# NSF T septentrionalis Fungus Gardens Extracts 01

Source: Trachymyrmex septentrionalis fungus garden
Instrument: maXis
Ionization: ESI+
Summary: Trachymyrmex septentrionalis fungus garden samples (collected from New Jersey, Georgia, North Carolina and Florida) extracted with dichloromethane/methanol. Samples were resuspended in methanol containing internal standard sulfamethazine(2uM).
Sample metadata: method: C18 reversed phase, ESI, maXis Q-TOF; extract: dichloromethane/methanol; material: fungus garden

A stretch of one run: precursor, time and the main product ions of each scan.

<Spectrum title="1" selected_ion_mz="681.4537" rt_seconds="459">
<mzs>681.4539 679.5502 679.4391 679.3931 651.4627 619.3361 550.3409 507.3171 488.3134 483.3629 440.1782 437.6951 313.2719 279.2287 272.0455 227.1228 211.0793 197.1147</mzs>
<intensities>100 5 15 12 4 5 3 4 4 5 6 4 8 4 4 4 4 4</intensities>
</Spectrum>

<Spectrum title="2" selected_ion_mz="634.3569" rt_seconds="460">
<mzs>634.3560 604.4674 591.3792 589.2656 577.2500 574.3328 545.2106 523.2313 507.2246 462.2012 454.2953 422.3026 388.1758 377.1334 326.1882 308.1053 279.1785 278.1756</mzs>
<intensities>100 11 12 11 16 36 34 10 11 14 12 12 11 11 14 14 11 34</intensities>
</Spectrum>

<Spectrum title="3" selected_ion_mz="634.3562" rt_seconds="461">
<mzs>634.3593 605.2393 579.3221 577.2367 575.3243 574.3322 573.2141 559.2526 545.2142 514.3156 501.1914 493.3889 466.1202 286.1498 278.1726 260.1677 233.1670 214.1631</mzs>
<intensities>100 18 18 36 25 43 19 18 26 18 19 27 21 19 40 19 22 24</intensities>
</Spectrum>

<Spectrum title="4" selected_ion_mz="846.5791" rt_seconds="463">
<mzs>846.5863 826.5518 814.5536 807.9933 720.6269 675.4460 542.3152 537.3046 520.3555 507.2612 479.3592 456.3194 359.2325 277.2085 231.1771 185.0743 184.1093 184.0742</mzs>
<intensities>4 6 4 13 4 4 4 4 4 6 3 4 4 4 3 11 5 100</intensities>
</Spectrum>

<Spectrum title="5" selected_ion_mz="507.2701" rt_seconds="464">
<mzs>507.2658 505.3438 409.3141 384.2613 370.1180 351.2367 341.2079 333.2206 297.1368 276.1630 275.2708 234.1575 217.1196 209.0780 190.1192 188.0816 183.1161 177.0967</mzs>
<intensities>100 30 15 18 17 15 15 19 16 25 18 16 18 16 19 16 17 16</intensities>
</Spectrum>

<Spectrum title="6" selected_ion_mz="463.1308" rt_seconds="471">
<mzs>444.3553 315.1600 300.0617 299.0600 285.0080 283.0410 281.0505 271.1708 241.1616 226.0461 225.0418 223.0670 218.1283 207.0297 197.0870 195.1714 184.0743 179.0327</mzs>
<intensities>8 8 18 100 9 12 21 7 8 9 43 8 7 23 7 9 8 8</intensities>
</Spectrum>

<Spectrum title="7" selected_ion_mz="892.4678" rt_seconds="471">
<mzs>892.4698 889.5353 832.4487 777.4129 712.3916 516.3018 516.2413 447.3041 424.1402 398.2364 396.2947 395.2981 351.6651 303.3531 279.2319 273.1811 237.1483 218.0550</mzs>
<intensities>100 7 22 6 9 6 5 6 6 7 7 7 7 6 6 6 6 7</intensities>
</Spectrum>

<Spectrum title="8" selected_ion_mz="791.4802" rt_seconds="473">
<mzs>791.4686 788.4969 612.4171 611.4212 544.4280 532.4496 468.3818 467.3731 411.3215 377.3019 374.1819 373.1866 314.2780 313.2722 295.2187 239.2406 229.1452 184.0750</mzs>
<intensities>19 11 17 21 10 10 21 100 10 9 12 30 13 71 10 12 11 53</intensities>
</Spectrum>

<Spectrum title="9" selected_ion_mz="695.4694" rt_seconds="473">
<mzs>695.4701 693.4757 693.4371 692.4674 667.4663 665.4658 664.4796 663.4928 644.4193 611.2482 610.3693 610.2946 417.3042 398.7722 383.1135 313.2392 309.1636 184.0763</mzs>
<intensities>100 10 6 4 4 10 6 10 4 5 4 5 5 4 4 4 7 8</intensities>
</Spectrum>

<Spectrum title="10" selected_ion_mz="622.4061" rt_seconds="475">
<mzs>620.4116 619.4081 581.2823 566.2861 566.2475 565.2802 563.2574 560.2297 553.2736 552.2766 551.2648 481.3870 352.1562 334.1488 313.2717 275.2695 198.1488 180.1395</mzs>
<intensities>27 18 30 32 19 100 21 20 57 62 22 47 40 33 52 18 20 28</intensities>
</Spectrum>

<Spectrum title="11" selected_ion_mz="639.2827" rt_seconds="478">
<mzs>639.2861 637.5002 622.2786 621.2709 581.2326 566.2529 563.2667 562.2461 561.2519 552.2432 551.2870 535.2397 439.3602 321.0414 289.2095 254.1333 243.1640 187.1518</mzs>
<intensities>100 12 24 25 17 22 13 13 80 14 16 27 12 12 15 14 15 12</intensities>
</Spectrum>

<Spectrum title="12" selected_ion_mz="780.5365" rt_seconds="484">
<mzs>778.6689 777.6080 777.5011 632.4159 631.4153 630.4100 591.2523 590.4816 589.4803 571.4727 522.4298 521.4202 507.4029 468.3767 467.3714 393.2409 277.2150 239.2402</mzs>
<intensities>9 10 8 14 21 47 11 33 62 14 9 21 8 41 100 9 29 9</intensities>
</Spectrum>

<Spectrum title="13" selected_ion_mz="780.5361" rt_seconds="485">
<mzs>780.5367 778.4702 777.4830 631.4191 630.4140 590.5120 589.4762 521.4212 479.3828 471.3210 469.3756 467.3690 411.3595 392.1805 374.1816 313.2690 251.1669 184.0712</mzs>
<intensities>45 21 26 35 93 33 78 73 21 21 22 90 24 29 20 27 22 100</intensities>
</Spectrum>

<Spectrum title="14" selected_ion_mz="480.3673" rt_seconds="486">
<mzs>478.3436 478.3097 478.2484 477.5529 477.3313 425.1656 399.3351 396.3407 310.3062 300.0689 297.2647 266.1021 213.0916 208.1553 206.1254 199.1087 170.0787 168.0951</mzs>
<intensities>21 18 57 16 100 16 32 16 22 20 25 16 21 18 17 19 19 21</intensities>
</Spectrum>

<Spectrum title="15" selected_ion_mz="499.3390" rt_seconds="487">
<mzs>499.3445 496.3486 481.3176 466.3849 435.4001 417.3360 406.3934 386.3066 345.2436 337.2081 335.1727 314.2740 277.2127 275.1013 259.2382 240.0882 215.1814 187.1054</mzs>
<intensities>100 28 24 14 15 22 16 14 15 17 15 24 15 19 15 14 19 18</intensities>
</Spectrum>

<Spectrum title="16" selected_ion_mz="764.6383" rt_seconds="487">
<mzs>764.6396 762.4826 707.3900 670.4364 619.4103 582.4682 571.4638 564.4948 507.4100 502.4060 499.3906 498.3766 480.3667 429.3703 383.7703 332.1469 313.2702 236.1500</mzs>
<intensities>100 9 8 7 7 8 7 7 8 23 7 19 9 11 8 7 10 7</intensities>
</Spectrum>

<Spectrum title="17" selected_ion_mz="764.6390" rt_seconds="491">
<mzs>764.6390 762.5265 675.3299 577.5143 575.5010 571.4677 564.4871 503.4160 502.4069 501.4815 501.4027 500.3937 498.3794 484.3988 467.3719 275.2000 272.2668 184.0699</mzs>
<intensities>100 6 7 9 6 8 7 14 28 6 6 11 12 7 6 7 7 6</intensities>
</Spectrum>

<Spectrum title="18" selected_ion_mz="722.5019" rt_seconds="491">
<mzs>720.4396 691.4439 662.3627 632.1992 544.4471 543.4476 542.4396 528.4272 524.4274 511.4196 510.4253 507.4121 468.3752 467.3665 431.3024 372.0961 236.1252 184.0735</mzs>
<intensities>9 8 8 9 16 19 100 32 10 13 20 8 15 12 8 8 9 25</intensities>
</Spectrum>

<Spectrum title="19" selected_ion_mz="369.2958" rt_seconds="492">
<mzs>369.2957 367.4100 367.3425 327.2233 283.2571 226.1344 220.1819 219.1749 203.1419</mzs>
<intensities>59 4 4 4 6 5 27 100 19</intensities>
</Spectrum>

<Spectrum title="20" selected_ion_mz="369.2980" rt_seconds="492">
<mzs>369.2983 367.4005 367.2819 316.2164 283.2385 283.1735 260.1280 227.1753 219.1753 216.8505 214.9879 204.1413 203.1420 199.9642</mzs>
<intensities>100 6 10 8 16 7 11 12 60 4 7 9 6 16</intensities>
</Spectrum>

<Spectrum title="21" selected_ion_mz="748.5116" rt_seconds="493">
<mzs>745.5098 714.4300 587.4554 572.4854 571.4739 550.4846 480.3752 479.3746 478.4010 477.3902 436.3004 411.3570 313.2714 293.2185 259.2047 241.1940 239.2382 184.0744</mzs>
<intensities>11 10 12 19 98 10 22 57 46 100 11 12 12 10 11 19 17 18</intensities>
</Spectrum>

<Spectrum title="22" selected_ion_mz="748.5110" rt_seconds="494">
<mzs>746.4598 679.4241 631.4236 603.3841 602.3765 601.5082 589.4828 572.4802 571.4732 479.3727 478.3939 477.3936 350.3592 338.0893 335.2322 313.2686 282.2789 215.1136</mzs>
<intensities>16 14 15 11 10 10 14 25 100 37 34 57 10 10 12 12 10 10</intensities>
</Spectrum>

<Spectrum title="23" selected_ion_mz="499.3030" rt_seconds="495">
<mzs>499.3017 497.3573 497.3409 496.3507 469.4034 443.3549 325.2353 323.1568 283.1126 267.0962 262.1788 245.1886 236.1267 218.1659 194.0895 182.1239 181.1286 175.0821</mzs>
<intensities>100 6 7 4 3 3 3 3 4 3 3 4 9 3 3 3 4 3</intensities>
</Spectrum>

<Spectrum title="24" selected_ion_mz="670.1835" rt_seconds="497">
<mzs>666.4983 653.2837 652.1850 614.2667 613.2675 610.1552 595.1531 594.1498 593.2750 593.1582 592.1562 577.1575 575.5035 564.1589 557.2073 547.1195 370.1814 181.0247</mzs>
<intensities>10 9 11 9 17 13 18 45 14 42 100 9 10 15 10 25 10 9</intensities>
</Spectrum>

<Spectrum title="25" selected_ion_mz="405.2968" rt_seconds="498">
<mzs>405.2947 403.2263 375.2959 370.2710 370.0885 359.1535 346.2797 345.2776 344.2435 325.2142 293.1330 282.2109 269.1353 265.1543 263.2171 245.1571 209.1534 206.0980</mzs>
<intensities>72 7 6 6 11 6 29 100 6 9 9 8 6 13 8 10 8 10</intensities>
</Spectrum>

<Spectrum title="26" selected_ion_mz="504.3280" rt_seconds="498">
<mzs>504.3329 501.2838 445.3172 444.2986 427.3139 407.3295 392.1986 390.1857 388.2412 297.1312 288.0416 267.1749 249.1422 245.1922 236.1270 198.0813 197.0824 190.1321</mzs>
<intensities>100 13 28 18 13 14 28 31 26 17 13 13 15 13 42 15 20 16</intensities>
</Spectrum>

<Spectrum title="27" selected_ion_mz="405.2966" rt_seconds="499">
<mzs>405.2981 402.1566 386.2983 371.2479 346.2796 345.2733 329.1714 318.2578 282.0648 245.1530 241.1978 235.2133 227.1742 220.1804 215.1782 213.1556 212.1252 183.0627</mzs>
<intensities>100 4 5 9 29 59 5 6 6 7 7 7 8 9 4 6 7 10</intensities>
</Spectrum>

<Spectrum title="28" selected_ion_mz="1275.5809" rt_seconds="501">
<mzs>641.2932 640.2869 639.2796 638.2682 637.3072 593.2692 552.2760</mzs>
<intensities>7 34 100 7 14 5 3</intensities>
</Spectrum>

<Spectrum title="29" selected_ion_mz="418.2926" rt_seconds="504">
<mzs>418.2914 382.3147 381.3121 345.1959 341.2812 307.1750 307.0856 306.1634 304.1509 297.1909 273.2233 273.2000 272.0450 259.1898 255.0489 233.2131 198.1980 190.0963</mzs>
<intensities>100 11 11 14 16 11 9 29 16 14 14 12 11 12 9 19 12 13</intensities>
</Spectrum>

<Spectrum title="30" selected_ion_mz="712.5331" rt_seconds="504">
<mzs>710.5000 709.5412 709.4813 694.5374 680.4766 679.4685 575.5055 278.2472 277.2084 272.2614 261.2438 261.2173 260.2374 244.2169 243.2085 216.1854 184.0738 180.0883</mzs>
<intensities>67 59 78 19 38 83 40 31 18 37 22 46 100 31 49 19 69 20</intensities>
</Spectrum>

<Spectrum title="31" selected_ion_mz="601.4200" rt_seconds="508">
<mzs>599.4477 563.3710 544.3661 543.3763 522.3942 521.3969 506.3357 505.3406 502.3087 491.2715 448.2941 447.2892 371.2613 274.1444 273.1706 259.1074 251.2051 233.0913</mzs>
<intensities>46 63 33 100 41 55 32 46 32 35 55 80 45 34 38 34 34 50</intensities>
</Spectrum>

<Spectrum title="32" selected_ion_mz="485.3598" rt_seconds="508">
<mzs>485.3593 483.3388 482.3934 449.1924 439.3123 421.3052 396.2854 246.1254 244.1395 242.2050 231.1334 231.1114 227.1131 223.1500 213.1481 207.1322 184.0752 180.0619</mzs>
<intensities>100 10 10 15 19 9 10 12 9 9 17 17 10 9 11 14 11 10</intensities>
</Spectrum>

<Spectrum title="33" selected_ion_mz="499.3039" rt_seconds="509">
<mzs>499.3020 497.3994 496.3235 484.3458 483.3500 437.2970 424.3270 423.3257 387.2307 339.2753 336.2192 335.2194 254.1544 252.1323 241.1640 234.1126 210.0750 177.1661</mzs>
<intensities>100 2 2 1 7 2 2 6 2 3 3 12 2 2 1 2 1 2</intensities>
</Spectrum>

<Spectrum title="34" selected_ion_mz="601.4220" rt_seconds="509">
<mzs>599.4046 564.3818 563.4191 563.3647 544.3714 543.3788 522.3883 521.3982 505.3207 447.2933 409.2639 389.2638 387.2339 325.2230 295.2172 223.2024 211.1691 201.0399</mzs>
<intensities>66 36 33 100 80 95 47 79 34 74 34 54 38 32 35 34 37 35</intensities>
</Spectrum>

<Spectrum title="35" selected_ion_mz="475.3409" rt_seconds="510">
<mzs>456.3463 441.3560 401.3487 383.3255 307.1217 285.1915 271.1674 253.1561 249.1611 246.1461 243.1440 229.1631 213.1632 213.1243 203.1192 197.1305 191.1761 175.1450</mzs>
<intensities>48 39 39 38 37 50 100 49 44 45 59 51 86 40 57 37 47 45</intensities>
</Spectrum>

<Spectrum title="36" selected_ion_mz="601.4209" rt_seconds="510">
<mzs>599.4173 599.3556 590.4213 543.3815 531.2872 522.3932 521.3892 521.2601 505.3335 409.2679 401.3372 399.3169 389.2489 353.1945 267.2072 258.1188 250.1583 200.0911</mzs>
<intensities>41 18 18 100 22 25 23 15 17 45 20 27 44 30 20 16 17 16</intensities>
</Spectrum>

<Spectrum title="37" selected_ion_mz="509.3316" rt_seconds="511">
<mzs>507.4155 507.3620 447.2930 429.3762 413.3772 412.3624 411.3622 406.2865 405.3664 405.3092 315.1856 255.1515 254.2026 231.1705 207.0930 199.1458 195.0697 191.1098</mzs>
<intensities>6 8 10 8 7 34 100 5 5 6 7 6 6 8 5 7 7 6</intensities>
</Spectrum>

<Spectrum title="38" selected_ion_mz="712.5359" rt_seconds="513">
<mzs>710.4784 709.5515 709.4865 709.4204 679.4695 677.4890 514.4675 406.3224 352.1692 334.1648 306.1628 261.2382 260.2378 243.2109 231.2103 201.1692 184.0712 179.1365</mzs>
<intensities>36 40 74 23 45 29 41 26 24 68 60 40 100 63 23 24 58 25</intensities>
</Spectrum>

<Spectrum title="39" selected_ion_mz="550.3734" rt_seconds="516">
<mzs>550.3760 548.3514 508.3651 390.2027 379.2316 378.2252 338.2039 332.2168 322.1588 304.1516 299.2006 279.1843 277.1676 276.1581 257.1287 217.1209 216.1400 192.0708</mzs>
<intensities>27 19 15 17 18 100 17 24 15 25 16 17 18 22 20 37 28 18</intensities>
</Spectrum>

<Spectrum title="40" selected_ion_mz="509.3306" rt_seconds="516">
<mzs>413.3604 412.3639 411.4120 411.3598 396.2151 394.3717 393.3493 390.2276 366.3450 257.1938 243.1736 219.0702 208.1798 204.1679 191.0694 184.0684 177.0885 175.1455</mzs>
<intensities>9 37 7 100 5 7 6 5 6 6 12 6 5 6 6 8 5 7</intensities>
</Spectrum>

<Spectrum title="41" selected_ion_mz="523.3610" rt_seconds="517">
<mzs>523.3561 521.4114 521.3431 473.4096 445.3223 431.3452 416.3537 411.1888 383.1750 316.1946 301.1777 274.2622 217.1255 216.0238 211.0942 209.0930 197.1188 192.1425</mzs>
<intensities>100 15 26 8 10 9 11 7 8 8 7 7 11 8 18 10 10 11</intensities>
</Spectrum>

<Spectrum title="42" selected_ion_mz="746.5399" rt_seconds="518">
<mzs>743.4236 589.4966 587.4694 585.4887 584.4969 567.4749 566.4792 514.4598 467.3761 415.3423 414.3253 330.2623 294.2456 293.2140 278.2462 260.2429 239.2394 184.0741</mzs>
<intensities>11 10 14 11 27 37 100 13 13 9 46 10 17 9 12 10 9 20</intensities>
</Spectrum>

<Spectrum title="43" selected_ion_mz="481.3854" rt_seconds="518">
<mzs>481.3880 479.3489 478.3343 450.3049 421.3501 397.3487 392.3115 376.3255 373.3139 315.1877 267.2143 267.1803 247.1088 217.1942 206.1225 205.0854 198.1449 187.1509</mzs>
<intensities>100 11 11 12 14 11 12 10 10 11 11 10 9 11 11 20 9 14</intensities>
</Spectrum>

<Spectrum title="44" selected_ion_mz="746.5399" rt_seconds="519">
<mzs>743.4495 584.5080 569.4543 568.5088 568.4500 567.4812 566.4758 564.4963 467.3809 414.3233 394.3557 292.2585 277.2177 275.2363 274.2473 272.2556 260.2310 257.2319</mzs>
<intensities>14 17 17 14 15 29 100 18 22 14 14 17 14 21 20 35 17 14</intensities>
</Spectrum>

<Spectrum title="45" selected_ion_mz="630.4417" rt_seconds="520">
<mzs>627.4551 621.4147 611.4170 572.3845 563.3816 531.3792 505.3205 503.3746 481.3897 447.2928 445.2599 389.2520 367.2624 331.2601 331.2043 308.1468 298.1661 234.1499</mzs>
<intensities>68 100 53 52 53 49 40 42 90 68 43 81 45 43 45 86 39 56</intensities>
</Spectrum>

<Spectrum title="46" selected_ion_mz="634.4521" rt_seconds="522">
<mzs>632.4128 621.2675 605.2380 595.2865 579.2583 573.3925 572.3981 561.2436 552.2696 551.2590 550.2543 535.2691 503.3668 503.2462 472.4016 466.2380 465.2290 454.3826</mzs>
<intensities>20 16 15 22 34 14 26 11 29 30 100 14 10 12 11 9 11 18</intensities>
</Spectrum>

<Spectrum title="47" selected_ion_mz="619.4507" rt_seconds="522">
<mzs>617.4716 617.4241 605.2720 586.4189 562.3746 557.3986 511.2326 457.4161 456.4195 447.2614 425.3639 411.3567 337.2264 239.1434 237.0853 231.0587 213.1221 175.1318</mzs>
<intensities>35 100 51 35 28 36 33 30 47 30 33 34 41 31 29 27 31 30</intensities>
</Spectrum>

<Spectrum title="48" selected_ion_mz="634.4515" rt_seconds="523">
<mzs>634.4460 632.4108 631.4301 621.2604 580.2568 579.2545 577.2690 576.3861 575.2535 572.3915 552.2722 551.2565 550.2568 535.2731 481.4063 422.2413 412.3680 411.3651</mzs>
<intensities>22 69 26 18 33 21 18 17 19 28 31 18 100 20 13 15 14 13</intensities>
</Spectrum>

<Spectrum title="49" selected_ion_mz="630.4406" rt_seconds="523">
<mzs>628.4688 572.3946 563.3735 481.3953 447.2958 426.3344 351.1642 309.1509 308.1497 280.2338 279.2404 253.1375 233.1777 229.1550 219.0974 216.1401 215.1450 184.0766</mzs>
<intensities>55 76 55 58 48 50 47 51 47 48 59 43 100 44 77 49 73 62</intensities>
</Spectrum>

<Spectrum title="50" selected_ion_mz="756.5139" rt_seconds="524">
<mzs>754.5306 754.4983 753.5001 613.4092 599.5057 598.4902 597.4839 485.3146 483.3018 479.2721 419.2927 338.2814 304.2676 294.2627 294.2376 272.2341 261.2200 184.0737</mzs>
<intensities>7 10 7 6 13 56 100 7 7 6 6 7 10 8 10 7 7 14</intensities>
</Spectrum>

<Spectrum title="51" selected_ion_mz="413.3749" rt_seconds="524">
<mzs>396.3683 395.3660 357.1100 298.2570 287.2702 286.1905 255.2096 241.1988 227.1784 215.1819 215.1457 213.1617 210.1284 199.1445 191.1780 191.1055 185.1315 175.1119</mzs>
<intensities>100 97 13 21 12 15 29 20 14 22 14 45 22 15 14 13 24 12</intensities>
</Spectrum>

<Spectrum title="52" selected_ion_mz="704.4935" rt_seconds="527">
<mzs>702.4244 701.4785 701.4377 645.2668 544.4467 543.4431 542.4401 541.4772 540.4565 526.4418 525.4355 524.4346 508.4334 275.2002 260.1781 185.0773 184.1125 184.0730</mzs>
<intensities>7 7 6 7 7 37 100 7 17 7 12 33 7 8 5 7 6 72</intensities>
</Spectrum>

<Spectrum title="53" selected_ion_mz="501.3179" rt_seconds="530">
<mzs>501.3168 499.3718 477.2904 472.3465 471.3020 459.3463 444.3087 437.2960 376.3306 365.3574 343.1310 337.2770 297.2144 269.1578 247.0895 226.1694 220.1432 203.0698</mzs>
<intensities>100 3 1 1 3 1 1 2 3 1 2 2 2 2 2 2 2 1</intensities>
</Spectrum>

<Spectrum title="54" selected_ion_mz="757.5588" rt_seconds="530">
<mzs>754.6382 713.9407 661.4981 613.4741 597.4875 576.3682 575.5015 502.3190 501.3185 485.3972 484.3113 483.3145 465.3023 437.3026 338.1373 303.1586 231.1362 184.0745</mzs>
<intensities>12 13 12 13 43 13 22 29 41 12 57 100 41 35 16 11 19 78</intensities>
</Spectrum>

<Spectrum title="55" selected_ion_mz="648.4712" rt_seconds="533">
<mzs>646.4246 645.4752 645.4067 606.7616 591.4006 590.4008 569.4188 568.4246 557.3640 435.2763 424.3126 373.2423 358.2350 293.2019 233.0947 213.0811 209.1362 186.1190</mzs>
<intensities>88 34 24 26 25 89 37 100 22 36 26 25 23 26 23 22 23 28</intensities>
</Spectrum>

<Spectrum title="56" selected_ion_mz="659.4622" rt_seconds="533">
<mzs>659.4597 657.4280 575.2656 563.5018 563.3806 506.3376 505.3363 487.3581 448.2934 447.2867 425.3078 389.2507 363.2480 329.2115 313.1917 257.1125 233.1796 231.1633</mzs>
<intensities>37 58 100 35 27 21 30 21 27 77 27 36 30 26 26 21 27 29</intensities>
</Spectrum>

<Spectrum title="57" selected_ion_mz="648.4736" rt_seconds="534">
<mzs>648.4730 646.4341 645.4611 615.3618 595.2599 591.4077 591.2598 590.4069 569.4239 568.4133 567.4283 464.6681 456.4941 357.2555 349.1080 241.1427 221.1704 219.0694</mzs>
<intensities>31 78 55 22 20 46 27 100 48 64 51 28 23 21 22 39 22 24</intensities>
</Spectrum>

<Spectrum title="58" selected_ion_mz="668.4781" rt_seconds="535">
<mzs>668.4821 666.4617 666.3879 666.2999 665.4886 665.4166 665.2940 651.4558 572.4783 567.2586 563.3722 505.3412 447.2939 390.2559 375.1204 358.1274 331.2133 311.1489</mzs>
<intensities>39 45 31 41 31 24 46 23 24 42 29 79 100 32 34 24 34 23</intensities>
</Spectrum>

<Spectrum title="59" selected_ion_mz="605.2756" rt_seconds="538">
<mzs>605.2769 603.4073 564.2328 547.2599 546.2546 545.2595 488.2750 473.2362 470.3910 459.2073 411.3595 406.0072 391.2608 349.2021 301.0911 178.0605 177.0547 168.0803</mzs>
<intensities>100 3 1 1 9 8 1 2 1 1 1 1 1 1 2 2 12 1</intensities>
</Spectrum>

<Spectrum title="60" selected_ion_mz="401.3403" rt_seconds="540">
<mzs>401.3384 384.3317 383.3266 365.3176 342.2922 341.2835 275.2372 258.1966 243.1748 231.1729 229.1560 225.1746 211.1516 205.1967 199.1517 191.1783 189.1301 175.1074</mzs>
<intensities>100 39 63 27 9 10 15 13 16 17 20 13 9 9 17 9 10 20</intensities>
</Spectrum>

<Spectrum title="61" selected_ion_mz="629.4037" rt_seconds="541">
<mzs>629.4000 573.3910 572.3894 570.3736 460.2697 324.2321 309.1494 308.1453 294.1742 293.1692 290.1413 284.1452 267.1466 266.1404 263.1460 262.1470 216.1369 211.0984</mzs>
<intensities>100 6 18 5 18 6 7 35 8 11 10 9 13 31 6 9 7 32</intensities>
</Spectrum>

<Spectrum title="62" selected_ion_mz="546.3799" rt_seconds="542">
<mzs>546.3768 544.4758 544.3607 496.3942 490.3103 489.3168 435.2522 434.2505 433.2440 432.2357 377.1911 295.2017 265.1421 259.1411 209.0827 189.0584 185.0875 183.0623</mzs>
<intensities>100 4 18 4 5 10 9 22 3 8 6 4 5 5 4 4 4 9</intensities>
</Spectrum>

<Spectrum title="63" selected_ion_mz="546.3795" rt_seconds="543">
<mzs>546.3761 544.4193 544.3666 489.3121 437.2162 435.2502 434.2510 432.2385 378.1949 377.1959 376.1748 360.1754 255.1609 242.1122 209.0840 201.0766 191.0683 181.0831</mzs>
<intensities>100 3 10 4 6 4 39 12 3 5 4 4 3 4 7 3 3 3</intensities>
</Spectrum>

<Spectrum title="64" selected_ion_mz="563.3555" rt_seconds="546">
<mzs>563.3487 561.4149 524.4149 511.4304 505.3413 504.3263 503.3322 482.3732 467.3737 451.2359 391.2061 308.1224 282.2760 267.1312 258.1347 207.1024 199.0992 193.1215</mzs>
<intensities>100 10 10 11 16 17 38 10 9 15 39 11 10 9 9 14 15 25</intensities>
</Spectrum>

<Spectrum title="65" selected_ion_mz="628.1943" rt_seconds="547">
<mzs>626.4563 463.3028 373.0802 371.1001 359.0286 357.0663 356.0696 355.0727 341.0174 300.0628 299.0619 285.0109 281.0494 267.0004 266.1355 225.0446 224.0633 223.0635</mzs>
<intensities>9 9 20 12 29 11 48 100 8 16 59 36 16 13 16 39 11 46</intensities>
</Spectrum>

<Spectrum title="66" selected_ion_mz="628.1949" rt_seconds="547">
<mzs>626.4815 463.3017 360.0291 359.0289 357.0653 356.0731 355.0704 303.0223 299.0634 286.0082 285.0094 281.0505 266.9988 266.1368 249.1351 248.1266 225.0447 223.0653</mzs>
<intensities>13 17 11 26 22 51 100 12 67 11 55 16 14 39 11 15 25 24</intensities>
</Spectrum>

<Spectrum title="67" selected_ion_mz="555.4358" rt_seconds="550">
<mzs>553.4036 539.4390 446.2481 439.3530 334.1221 254.1385 252.1273 238.1339 237.1303 236.1271 235.1458 235.1144 234.1083 225.1173 209.1362 208.1367 182.1250 181.1207</mzs>
<intensities>3 3 14 7 4 12 5 3 12 100 3 5 6 3 6 16 6 14</intensities>
</Spectrum>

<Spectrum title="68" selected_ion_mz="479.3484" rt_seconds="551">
<mzs>479.3456 477.3258 461.3382 460.3680 441.3316 422.3585 401.3476 395.3358 386.3479 374.3040 350.1024 338.2884 305.1673 282.0564 278.2734 235.1502 221.1385 184.9468</mzs>
<intensities>100 75 51 24 29 19 18 17 20 15 17 16 31 19 15 17 16 20</intensities>
</Spectrum>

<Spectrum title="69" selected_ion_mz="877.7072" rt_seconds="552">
<mzs>877.6970 875.5779 873.5690 815.4805 728.5583 702.3384 613.4843 581.2206 532.3209 521.2530 469.3318 441.3666 440.3606 439.3573 423.3132 353.2926 325.3316 307.0575</mzs>
<intensities>3 3 3 3 3 3 3 3 3 3 3 13 33 100 4 3 3 3</intensities>
</Spectrum>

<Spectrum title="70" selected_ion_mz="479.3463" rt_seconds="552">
<mzs>479.3509 477.3903 477.3232 462.3684 439.3514 427.3544 415.3549 401.3416 365.1950 341.3172 315.2686 278.1765 249.1673 249.1228 223.1407 207.1783 199.0884 181.1187</mzs>
<intensities>100 13 44 11 12 17 13 13 23 15 15 13 24 14 11 17 12 18</intensities>
</Spectrum>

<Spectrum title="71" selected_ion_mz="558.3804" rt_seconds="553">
<mzs>558.3765 501.3665 500.3687 449.2584 448.2660 447.2503 446.2544 388.2438 334.1283 316.1104 305.1687 254.1414 237.1308 236.1293 208.1315 198.0823 197.0817 177.0871</mzs>
<intensities>100 15 36 11 62 20 75 18 38 9 10 36 10 42 17 14 35 10</intensities>
</Spectrum>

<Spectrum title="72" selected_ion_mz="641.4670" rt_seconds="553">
<mzs>639.4402 599.4234 584.3981 477.3186 411.2823 410.2951 299.1656 298.1644 282.1577 281.1382 280.1548 278.1471 262.1458 260.1284 244.1345 235.1345 234.1482 216.1402</mzs>
<intensities>15 8 11 34 9 11 19 55 8 16 100 8 25 8 10 9 29 20</intensities>
</Spectrum>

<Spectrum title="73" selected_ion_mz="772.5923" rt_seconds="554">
<mzs>592.5316 575.5231 574.5173 556.5118 439.3548 310.2747 301.2904 300.2905 292.2648 282.2765 280.2626 276.2411 275.2373 274.2543 257.2240 247.2396 185.0773 184.0735</mzs>
<intensities>9 14 52 20 8 15 13 76 48 9 16 9 46 29 25 13 9 100</intensities>
</Spectrum>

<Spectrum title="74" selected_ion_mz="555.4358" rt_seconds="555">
<mzs>553.3436 498.3580 446.2555 386.2326 303.1552 255.1431 254.1398 252.1218 237.1359 236.1306 234.1120 218.1188 216.1032 209.1351 208.1311 206.1163 191.1249 190.1225</mzs>
<intensities>5 9 12 10 13 23 100 15 12 39 25 20 5 7 40 5 7 34</intensities>
</Spectrum>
